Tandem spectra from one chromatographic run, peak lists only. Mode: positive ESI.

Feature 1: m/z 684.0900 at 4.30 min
387.0174   100, 388.0204   31, 389.0178   38, 405.0281   20, 407.0284   51, 639.0555   22, 667.0518   47, 668.0583   89, 669.0615   36, 684.0861   58

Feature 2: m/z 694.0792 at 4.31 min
385.0022   70, 386.0046   10, 397.0026   25, 398.0067   8, 399.0199   16, 650.0547   11, 678.0476   16, 679.0553   35, 680.0593   9, 694.0797   100

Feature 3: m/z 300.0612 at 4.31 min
109.1015   1, 187.1121   1, 211.1119   1, 213.1285   2, 255.2117   1, 272.0687   60, 273.0721   6, 281.1920   1, 285.0404   1, 300.0638   100

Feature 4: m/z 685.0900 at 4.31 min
387.0173   20, 388.0205   22, 389.0179   76, 407.0287   100, 408.0316   10, 640.0579   7, 668.0551   15, 669.0606   25, 670.0643   8, 685.0879   19

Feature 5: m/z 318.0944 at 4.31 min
274.0741   5, 301.0673   7, 302.0694   100, 303.0721   22, 304.0739   1, 318.0956   67

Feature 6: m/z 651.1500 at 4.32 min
97.0652   8, 213.8343   4, 373.0786   24, 606.1041   6, 607.1110   52, 608.1092   6, 618.1027   18, 635.1055   84, 636.1119   100, 637.1125   15

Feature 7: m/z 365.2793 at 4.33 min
64.9363   9, 126.0528   82, 203.0528   8, 240.2324   64, 241.2355   9, 262.2143   32, 307.2722   100, 308.2753   12, 342.9894   20, 361.0021   9

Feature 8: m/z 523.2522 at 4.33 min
109.0287   1, 245.0632   7, 328.1049   1, 445.2201   8, 446.2238   2, 463.2307   46, 464.2341   7, 523.2518   100

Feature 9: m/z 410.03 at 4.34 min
353.9829   2, 369.0031   4, 371.9929   15, 372.9970   2, 386.0226   2, 387.0167   100, 388.0190   13, 390.0039   5, 405.0272   22, 406.0300   2

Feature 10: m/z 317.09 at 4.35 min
273.0711   4, 300.0627   7, 301.0662   100, 302.0683   26, 317.0919   68

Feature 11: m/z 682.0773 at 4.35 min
372.9999   7, 387.0168   15, 624.0345   8, 635.0256   17, 638.0497   21, 639.0552   8, 666.0460   41, 667.0530   87, 668.0563   18, 682.0765   100

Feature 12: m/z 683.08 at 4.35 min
387.0161   44, 405.0269   13, 624.0356   14, 635.0270   17, 638.0508   22, 639.0546   19, 666.0450   41, 667.0522   100, 668.0571   58, 683.0803   93

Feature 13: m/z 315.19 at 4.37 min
272.0670   4, 300.0628   100, 301.0661   11

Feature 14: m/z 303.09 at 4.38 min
215.0698   2, 241.2357   5, 243.0651   26, 244.0687   3, 257.0809   3, 271.0599   28, 272.0639   3, 288.0627   38, 289.0657   4, 303.0862   100

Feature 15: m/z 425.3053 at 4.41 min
95.0859   86, 109.1015   71, 121.1012   85, 133.1012   100, 135.1168   74, 147.1167   96, 159.1168   94, 161.1323   96, 173.1323   75, 231.1741   72

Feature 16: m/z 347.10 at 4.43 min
284.0676   5, 285.0709   26, 286.0736   7, 301.0670   4, 302.0732   9, 329.0652   5, 330.0689   100, 331.0748   95, 332.0782   26, 347.1023   52

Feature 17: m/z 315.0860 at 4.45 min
114.0909   1, 300.0622   38, 301.0659   4, 315.0857   100

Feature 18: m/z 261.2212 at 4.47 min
69.0704   17, 81.0703   20, 95.0858   100, 105.0701   20, 107.0857   25, 119.0855   19, 121.1012   20, 145.1011   16, 147.1166   19, 261.2207   57

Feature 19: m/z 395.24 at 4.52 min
57.0705   4, 81.0704   4, 98.0967   100, 99.1001   4, 145.1014   4, 182.1538   16, 311.1169   59, 312.1191   4, 335.2196   6, 395.2418   7

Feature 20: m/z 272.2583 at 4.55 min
57.0705   13, 58.0658   34, 71.0860   9, 85.1016   4, 102.0547   1, 104.0708   57, 105.0741   1, 145.1008   1, 241.1205   2, 272.2580   100

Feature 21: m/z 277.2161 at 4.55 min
67.0548   42, 79.0547   47, 81.0703   74, 93.0702   100, 95.0858   63, 107.0857   86, 109.1013   37, 121.1012   80, 135.1167   67, 149.1322   46

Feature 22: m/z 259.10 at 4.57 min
131.0854   3, 141.0697   16, 157.0647   7, 159.0802   4, 169.0645   15, 187.0751   21, 199.0752   100, 200.0785   11, 217.0857   31, 259.0962   5

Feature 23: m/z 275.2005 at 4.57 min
95.0859   4, 105.0701   5, 135.1169   4, 161.1324   6, 173.1324   4, 207.1375   5, 229.1949   70, 230.1983   8, 231.2103   5, 275.2003   100

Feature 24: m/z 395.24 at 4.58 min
81.0704   3, 95.0858   4, 98.0966   100, 159.1170   4, 182.1535   15, 195.0999   7, 311.1168   48, 312.1189   5, 335.2192   6, 395.2402   15

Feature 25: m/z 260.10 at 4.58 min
141.0697   19, 157.0646   9, 159.0802   5, 169.0645   17, 187.0751   24, 188.0786   6, 199.0751   100, 200.0784   26, 217.0856   30, 218.0891   9

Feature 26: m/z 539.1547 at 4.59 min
65.0021   5, 301.0703   100, 302.0743   10, 329.0654   26, 330.0697   5, 331.0808   5, 341.0639   4, 509.1484   6, 521.1454   5, 539.1547   28

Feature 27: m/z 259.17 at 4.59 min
131.0853   4, 141.0697   16, 157.0647   7, 159.0802   4, 169.0646   16, 187.0751   23, 199.0752   100, 200.0785   12, 217.0857   31, 259.1667   11

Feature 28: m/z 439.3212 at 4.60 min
85.0652   81, 95.0858   100, 107.0858   82, 109.1014   69, 121.0649   95, 121.1012   80, 147.1167   66, 159.1166   64, 173.1325   70, 259.1690   90

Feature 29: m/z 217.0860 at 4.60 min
129.0699   39, 131.0855   27, 141.0698   24, 157.0647   60, 159.0803   21, 169.0646   22, 187.0752   100, 199.0752   38, 199.1478   10, 217.0859   51

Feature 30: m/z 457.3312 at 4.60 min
85.0652   100, 95.0859   100, 107.0857   77, 109.1014   84, 121.1011   96, 133.1010   97, 147.1167   85, 161.1323   97, 173.1321   76, 187.1480   69

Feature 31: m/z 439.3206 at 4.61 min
85.0652   85, 95.0858   100, 107.0857   71, 109.1013   64, 121.0649   96, 121.1011   68, 133.1012   61, 147.1165   59, 159.1168   64, 259.1687   65

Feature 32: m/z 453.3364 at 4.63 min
63.8885   69, 83.0496   100, 95.0859   91, 107.0856   44, 109.1012   88, 119.0858   41, 121.1014   47, 133.1011   40, 147.1172   39, 201.1640   41

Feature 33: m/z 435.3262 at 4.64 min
95.0858   100, 107.0857   48, 109.1014   69, 121.1012   33, 145.1014   34, 159.1168   33, 161.1323   37, 201.1636   89, 420.3036   33, 435.3250   88

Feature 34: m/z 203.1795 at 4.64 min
81.0703   22, 95.0858   59, 105.0701   30, 109.1014   40, 119.0856   38, 121.1012   24, 133.1012   52, 147.1167   67, 161.1323   32, 203.1793   100

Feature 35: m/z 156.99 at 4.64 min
74.9380   28, 78.9975   6, 92.9484   11, 97.0079   17, 106.9922   40, 110.0715   4, 113.9638   3, 115.9642   100, 125.0025   56, 133.9745   23

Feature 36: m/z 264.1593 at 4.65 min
57.0705   16, 93.0338   4, 95.0495   19, 111.0442   12, 123.0441   98, 124.0476   4, 149.0232   23, 166.0497   100, 167.0534   5, 264.1590   14

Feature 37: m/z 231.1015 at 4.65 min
141.0697   55, 143.0854   78, 157.0647   19, 169.0646   55, 171.0802   97, 173.0595   74, 185.0596   17, 187.0751   50, 199.0751   100, 201.0907   81

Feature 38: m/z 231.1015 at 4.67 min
141.0697   66, 143.0854   85, 169.0646   59, 171.0803   100, 172.0836   25, 173.0595   80, 187.0751   49, 199.0752   98, 200.0786   26, 201.0909   81

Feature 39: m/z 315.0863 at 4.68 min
60.0451   3, 72.0451   1, 81.0704   1, 95.0857   1, 114.0916   2, 121.1012   1, 272.0670   1, 300.0627   34, 301.0664   3, 315.0862   100

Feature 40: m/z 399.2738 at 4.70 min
69.0704   22, 71.0860   20, 81.0703   27, 95.0858   100, 107.0856   22, 119.0855   24, 133.1011   28, 145.1008   26, 147.1163   23, 173.1321   40

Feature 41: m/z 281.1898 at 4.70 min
95.0859   10, 173.0959   22, 187.1115   18, 197.0959   17, 199.1115   10, 211.1115   100, 212.1150   9, 225.1272   21, 239.1428   16, 281.1895   38

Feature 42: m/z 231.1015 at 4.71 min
141.0697   56, 143.0853   78, 157.0647   18, 169.0645   51, 171.0801   96, 173.0594   77, 186.0672   18, 187.0751   48, 199.0750   100, 201.0907   80

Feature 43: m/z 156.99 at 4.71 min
72.9375   3, 74.9380   28, 78.9974   6, 92.9484   9, 97.0079   16, 106.9921   35, 110.0713   3, 115.9641   100, 125.0025   53, 133.9745   22

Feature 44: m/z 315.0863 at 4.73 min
60.0450   7, 64.0872   4, 72.0447   1, 81.0702   1, 93.0701   1, 95.0859   1, 272.0681   1, 300.0623   38, 301.0649   3, 315.0858   100

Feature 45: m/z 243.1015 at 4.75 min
57.0705   2, 108.0570   6, 116.9722   2, 123.0440   5, 186.0673   19, 201.0907   15, 227.0699   9, 228.0737   3, 233.8997   2, 243.1012   100

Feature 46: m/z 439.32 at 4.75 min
85.0652   48, 95.0859   51, 107.0856   49, 109.1013   44, 121.1011   41, 133.1012   50, 135.0802   51, 137.0959   100, 149.0961   47, 173.1321   42

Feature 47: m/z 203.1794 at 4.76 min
95.0858   52, 105.0701   27, 107.0857   37, 109.1014   38, 119.0856   25, 121.1012   22, 133.1011   31, 147.1167   65, 161.1322   21, 203.1793   100

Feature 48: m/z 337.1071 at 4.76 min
131.0491   100, 135.0440   54, 161.0595   78, 176.0468   11, 177.0545   9, 231.0806   9, 261.0908   41, 289.0856   38, 319.0962   17, 337.1064   14

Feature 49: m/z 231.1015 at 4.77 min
69.0704   28, 141.0697   53, 143.0854   76, 157.0651   17, 169.0646   56, 171.0802   92, 173.0596   66, 187.0751   45, 199.0752   100, 201.0908   76

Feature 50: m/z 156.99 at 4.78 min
72.9377   3, 74.9381   31, 78.9975   5, 92.9485   10, 97.0079   15, 106.9922   31, 110.0714   3, 115.9642   100, 125.0026   49, 133.9746   24

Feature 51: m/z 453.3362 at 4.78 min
95.0859   70, 107.0857   77, 109.1014   81, 121.1013   88, 133.1012   84, 135.1168   70, 147.1167   100, 159.1168   85, 161.1323   96, 173.1324   85

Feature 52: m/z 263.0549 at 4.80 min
174.0311   12, 190.0260   5, 192.0414   6, 205.0129   4, 220.0363   12, 230.0210   16, 233.0080   14, 248.0314   100, 249.0349   10, 263.0548   74

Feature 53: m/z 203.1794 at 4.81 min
81.0704   31, 95.0859   57, 107.0858   37, 109.1014   38, 119.0856   26, 121.1013   30, 133.1012   36, 147.1167   64, 161.1324   23, 203.1793   100

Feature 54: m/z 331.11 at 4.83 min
269.0762   5, 285.0730   6, 286.0787   19, 287.0822   4, 297.0710   9, 313.0702   5, 314.0741   91, 315.0804   68, 316.0839   13, 331.1075   100

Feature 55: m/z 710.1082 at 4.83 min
401.0317   33, 419.0424   8, 663.0583   15, 664.0657   9, 666.0817   16, 680.0607   23, 694.0767   56, 695.0823   43, 696.0878   8, 710.1078   100

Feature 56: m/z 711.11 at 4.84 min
401.0323   90, 419.0433   18, 663.0588   21, 666.0831   19, 680.0609   28, 681.0667   17, 694.0776   62, 695.0828   78, 696.0869   27, 711.1127   100

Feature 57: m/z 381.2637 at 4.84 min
81.0705   10, 95.0860   100, 107.0860   13, 119.0858   11, 131.0857   12, 133.1014   20, 147.1170   15, 149.1326   10, 173.1327   28, 191.1431   12

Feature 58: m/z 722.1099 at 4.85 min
395.0238   10, 397.0018   21, 411.0175   11, 413.0334   100, 414.0364   18, 421.2562   10, 427.0116   9, 706.0778   22, 707.0803   9, 722.1094   82

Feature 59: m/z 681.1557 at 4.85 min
69.0342   5, 635.1161   2, 636.1227   2, 637.1299   16, 638.1325   4, 664.1331   2, 665.1245   76, 666.1299   28, 667.1382   3, 681.1556   100

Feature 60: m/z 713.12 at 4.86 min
385.0201   9, 401.0314   13, 402.0348   16, 403.0321   72, 404.0363   8, 421.0424   100, 422.0453   11, 696.0827   11, 697.0863   8, 713.1168   12

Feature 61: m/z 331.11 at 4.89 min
63.9056   3, 269.0764   4, 285.0728   5, 286.0788   19, 287.0823   5, 313.0703   4, 314.0740   92, 315.0804   63, 316.0839   13, 331.1075   100

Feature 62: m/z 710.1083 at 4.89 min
401.0320   24, 634.0580   8, 663.0586   15, 664.0631   10, 666.0827   16, 667.0877   8, 680.0604   22, 694.0774   55, 695.0831   40, 710.1087   100

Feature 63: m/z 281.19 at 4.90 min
95.0860   40, 109.1016   25, 173.0963   44, 187.1119   26, 197.0963   38, 199.1120   43, 211.1119   90, 225.1276   100, 239.1430   52, 281.1902   94

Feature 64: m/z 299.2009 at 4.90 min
147.0804   88, 173.0961   43, 187.1118   44, 199.1118   100, 201.1274   43, 211.1116   74, 213.1273   66, 225.1276   30, 281.1897   31, 299.2003   34

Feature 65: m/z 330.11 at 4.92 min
64.0199   3, 268.0728   4, 284.0662   3, 285.0754   17, 286.0788   5, 300.0626   2, 313.0704   68, 314.0765   55, 315.0813   14, 330.1051   100

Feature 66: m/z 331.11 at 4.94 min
285.0731   5, 286.0786   21, 287.0821   4, 300.0586   3, 301.0652   4, 313.0703   6, 314.0738   89, 315.0801   65, 316.0838   12, 331.1074   100

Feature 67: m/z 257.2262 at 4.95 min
81.0704   23, 95.0859   37, 109.1014   33, 135.1168   33, 147.1168   25, 149.1324   23, 161.1324   30, 175.1481   44, 201.1637   42, 257.2262   100

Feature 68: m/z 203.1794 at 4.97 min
81.0703   29, 95.0859   52, 105.0701   26, 107.0857   31, 109.1014   34, 119.0856   29, 133.1011   35, 147.1167   74, 161.1323   24, 203.1793   100

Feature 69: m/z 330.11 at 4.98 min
268.0731   5, 284.0674   4, 285.0752   23, 286.0787   7, 299.0559   3, 300.0624   3, 313.0702   100, 314.0765   80, 315.0810   23, 316.0837   2

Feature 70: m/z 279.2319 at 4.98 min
67.0548   79, 69.0704   26, 79.0547   17, 81.0703   100, 93.0702   26, 95.0859   94, 107.0858   20, 109.1014   41, 121.1011   20, 123.1169   18

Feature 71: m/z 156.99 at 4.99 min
74.9380   31, 78.9974   5, 92.9484   10, 97.0079   12, 106.9921   29, 110.0715   3, 115.9642   100, 116.9727   3, 125.0025   43, 133.9745   22

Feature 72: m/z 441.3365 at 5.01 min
95.0859   61, 107.0858   54, 109.1014   56, 119.0858   38, 121.1012   54, 133.1012   100, 147.1168   45, 159.1168   37, 161.1324   51, 187.1485   36

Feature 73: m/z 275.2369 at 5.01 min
69.0705   10, 95.0859   100, 105.0701   10, 107.0858   13, 119.0857   15, 121.1012   16, 133.1012   11, 147.1168   12, 161.1323   11, 275.2365   18

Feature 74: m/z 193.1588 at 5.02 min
81.0703   31, 95.0859   29, 105.0701   33, 119.0856   34, 123.0805   46, 133.1011   38, 135.1168   24, 147.1166   34, 175.1480   100, 193.1586   91

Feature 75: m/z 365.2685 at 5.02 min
81.0703   20, 93.0702   26, 95.0859   100, 105.0701   24, 107.0857   36, 119.0857   29, 121.1011   30, 133.1013   22, 147.1167   27, 159.1167   23

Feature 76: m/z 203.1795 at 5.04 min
81.0703   28, 95.0858   54, 105.0701   37, 107.0857   30, 109.1013   41, 119.0856   32, 133.1011   37, 147.1166   69, 161.1323   24, 203.1792   100

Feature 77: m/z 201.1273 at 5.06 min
93.0702   9, 105.0701   9, 131.0854   39, 145.0646   10, 145.1010   37, 159.0803   37, 159.1166   27, 173.0960   18, 173.1324   27, 201.1272   100

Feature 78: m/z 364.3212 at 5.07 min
88.0761   9, 91.0546   100, 102.0916   4, 118.0865   6, 242.2477   12, 256.2633   51, 257.2668   6, 272.2582   36, 273.2610   4, 364.3208   27

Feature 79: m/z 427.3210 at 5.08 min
95.0859   47, 107.0860   37, 109.1015   33, 119.0858   29, 121.1013   48, 133.1012   100, 147.1167   42, 159.1168   31, 161.1324   73, 187.1483   36

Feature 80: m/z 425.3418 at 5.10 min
85.0652   94, 95.0859   100, 121.1013   92, 133.1012   87, 147.1168   80, 161.1325   78, 173.1324   87, 187.1480   98, 215.1793   75, 407.3311   80

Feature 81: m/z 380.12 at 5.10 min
203.0854   31, 231.0804   66, 232.0836   24, 259.0752   22, 261.0909   79, 262.0943   35, 289.0857   100, 290.0892   48, 319.0965   38, 320.1000   18

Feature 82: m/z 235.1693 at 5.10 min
69.0705   58, 81.0704   57, 99.0444   73, 111.0444   36, 123.1170   100, 125.0598   55, 151.0754   68, 193.1222   63, 193.1586   36, 235.1693   86

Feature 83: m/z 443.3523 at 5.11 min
85.0653   56, 95.0859   100, 107.0860   51, 109.1015   81, 121.1014   66, 123.1169   52, 135.1170   50, 161.1323   53, 187.1481   46, 201.1637   56

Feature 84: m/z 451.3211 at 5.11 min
95.0859   76, 107.0859   71, 109.1015   77, 119.0857   71, 121.1015   71, 133.1012   99, 147.1168   83, 159.1168   100, 173.1326   86, 187.1481   78

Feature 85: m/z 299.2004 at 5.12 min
187.1118   20, 197.0960   28, 199.1117   68, 200.1176   29, 211.1115   71, 213.1273   100, 225.1272   23, 265.1586   33, 281.1897   22, 299.2001   85

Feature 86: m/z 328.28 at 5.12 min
56.0502   4, 60.0451   12, 67.0548   2, 74.0606   100, 81.0703   2, 95.0860   3, 280.2635   2, 285.0762   3, 313.0703   12, 314.0786   9

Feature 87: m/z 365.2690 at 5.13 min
81.0704   32, 91.0547   71, 95.0860   100, 105.0702   34, 107.0859   40, 119.0858   41, 133.1013   33, 147.1169   44, 159.1170   31, 193.1587   30

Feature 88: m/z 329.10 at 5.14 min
56.0502   4, 60.0450   11, 74.0606   100, 75.0638   4, 81.0703   3, 95.0857   2, 285.0751   2, 313.0701   10, 314.0775   7, 329.1016   51

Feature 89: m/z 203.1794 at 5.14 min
81.0704   31, 95.0858   62, 105.0701   42, 107.0858   37, 109.1014   45, 119.0856   42, 121.1013   31, 133.1012   45, 147.1168   100, 203.1794   98

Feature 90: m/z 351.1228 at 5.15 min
135.0440   41, 165.0544   12, 185.0595   13, 203.0855   22, 231.0802   45, 259.0751   15, 261.0907   50, 289.0855   100, 290.0892   13, 319.0967   16

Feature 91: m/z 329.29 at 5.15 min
56.0502   4, 60.0450   12, 74.0606   100, 75.0639   4, 81.0704   2, 95.0859   2, 280.2637   2, 285.0759   3, 313.0704   16, 314.0773   10

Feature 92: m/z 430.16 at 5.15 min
55.0185   18, 135.0439   38, 147.0439   57, 149.0232   100, 160.0518   15, 177.0544   52, 187.0752   25, 189.0544   19, 261.0907   28, 289.0856   16

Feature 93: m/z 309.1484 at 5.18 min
69.0341   18, 239.1426   13, 248.1199   23, 249.1269   24, 251.1067   51, 252.1131   28, 263.1427   26, 266.1298   100, 267.1373   99, 281.1538   13

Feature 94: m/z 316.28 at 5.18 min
56.0502   4, 60.0451   23, 69.0704   2, 72.0450   2, 74.0606   100, 75.0640   2, 81.0703   3, 268.2638   5, 301.0650   3, 302.0771   3

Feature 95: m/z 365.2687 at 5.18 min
81.0703   30, 95.0859   100, 105.0701   31, 107.0858   39, 119.0857   46, 121.1013   33, 133.1011   41, 147.1167   46, 159.1167   31, 193.1587   36

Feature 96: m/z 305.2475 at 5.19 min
95.0859   100, 107.0858   7, 119.0857   9, 121.1012   13, 125.0961   22, 133.1010   8, 147.1168   10, 175.1480   13, 181.1586   13, 193.1586   15

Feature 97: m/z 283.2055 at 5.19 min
69.0704   22, 161.0959   20, 173.0959   18, 185.0958   20, 187.1115   28, 199.1115   66, 201.1272   22, 213.1271   38, 227.1426   24, 283.2051   100

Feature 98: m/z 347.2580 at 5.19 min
95.0858   100, 105.0701   25, 119.0855   26, 131.0855   24, 133.1011   55, 145.1009   24, 157.1011   25, 159.1167   31, 269.2260   32, 287.2369   31

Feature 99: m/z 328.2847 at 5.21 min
56.0502   4, 60.0451   12, 72.0450   2, 74.0606   100, 75.0639   2, 81.0704   2, 95.0859   3, 280.2630   2, 313.0703   3, 314.0785   2

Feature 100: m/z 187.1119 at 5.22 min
88.0223   5, 131.0858   14, 145.0650   7, 145.1014   6, 158.0728   21, 159.0807   41, 159.1169   17, 169.1016   5, 172.0885   30, 187.1120   100

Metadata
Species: Euphorbiaceae
MS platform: Q-Exactive Plus
Preparation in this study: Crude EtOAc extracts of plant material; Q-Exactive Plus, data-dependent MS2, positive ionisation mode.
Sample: setting: New Caledonia; extract: ethyl acetate; material: plant crude extract; method: Q-Exactive Plus, ddMS2, positive mode
Project: New Caledonian Euphorbiaceae part1
